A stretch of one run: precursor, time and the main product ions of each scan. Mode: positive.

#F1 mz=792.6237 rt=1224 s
184.0725 : 33.23 | 607.5908 : 5.00 | 651.6360 : 5.47 | 732.8271 : 2.02 | 733.5896 : 27.71 | 734.6039 : 100.00

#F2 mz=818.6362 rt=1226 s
184.0236 : 13.44 | 759.5757 : 14.17 | 760.6497 : 100.00

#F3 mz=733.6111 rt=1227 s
124.9997 : 2.57 | 184.0732 : 100.00 | 185.0769 : 26.10 | 186.0777 : 11.32

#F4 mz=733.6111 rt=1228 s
184.0279 : 100.00 | 185.0385 : 27.29 | 186.1232 : 10.46 | 715.6066 : 16.48

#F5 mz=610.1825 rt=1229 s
147.0657 : 2.45 | 149.0448 : 15.03 | 167.0553 : 2.33 | 221.0845 : 30.08 | 239.0950 : 11.66 | 266.9992 : 7.65 | 281.0509 : 16.39 | 285.0096 : 24.58 | 299.0615 : 16.22 | 344.9764 : 4.21 | 355.0698 : 100.00 | 400.9847 : 14.44 | 415.0364 : 10.96 | 418.9955 : 4.94 | 489.0555 : 2.12

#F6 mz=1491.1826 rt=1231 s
713.5222 : 2.04 | 731.6119 : 51.71 | 732.6399 : 49.49 | 745.6489 : 2.87 | 760.6216 : 71.24 | 761.5962 : 72.95 | 774.6987 : 10.24 | 775.7322 : 5.20 | 943.6678 : 92.19 | 944.6602 : 100.00 | 1433.2836 : 2.63

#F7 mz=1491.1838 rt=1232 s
713.6581 : 2.27 | 730.7834 : 2.73 | 731.6233 : 51.86 | 745.7246 : 3.04 | 760.6176 : 72.46 | 774.6445 : 8.86 | 943.6564 : 100.00

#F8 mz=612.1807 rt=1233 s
149.0447 : 32.35 | 221.0845 : 40.43 | 222.0849 : 9.28 | 223.0810 : 17.15 | 239.0949 : 14.43 | 266.9983 : 10.44 | 281.0505 : 20.03 | 283.0478 : 17.57 | 285.0094 : 40.16 | 286.0108 : 10.78 | 287.0072 : 28.15 | 299.0619 : 16.36 | 301.0587 : 15.03 | 355.0698 : 61.62 | 356.0708 : 40.36 | 357.0676 : 100.00 | 402.9814 : 23.83 | 417.0333 : 14.62

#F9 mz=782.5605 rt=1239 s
124.9997 : 3.74 | 146.9818 : 64.70 | 184.0732 : 100.00 | 265.2525 : 2.17 | 467.2527 : 4.28 | 577.5192 : 34.79 | 599.5011 : 40.89 | 723.4933 : 9.48 | 782.5676 : 2.77

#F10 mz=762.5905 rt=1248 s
184.0057 : 100.00 | 184.9803 : 27.81 | 185.9938 : 10.78 | 378.2272 : 10.91 | 385.2780 : 4.86

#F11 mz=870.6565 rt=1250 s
811.8336 : 19.91 | 812.6790 : 100.00 | 832.7123 : 14.27 | 833.6024 : 3.29

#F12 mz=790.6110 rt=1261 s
124.9997 : 4.42 | 184.0732 : 100.00 | 185.0769 : 43.77 | 186.0776 : 44.73 | 187.0811 : 9.52

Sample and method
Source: Homo sapiens
Instrument: LTQ Velos ETD
Run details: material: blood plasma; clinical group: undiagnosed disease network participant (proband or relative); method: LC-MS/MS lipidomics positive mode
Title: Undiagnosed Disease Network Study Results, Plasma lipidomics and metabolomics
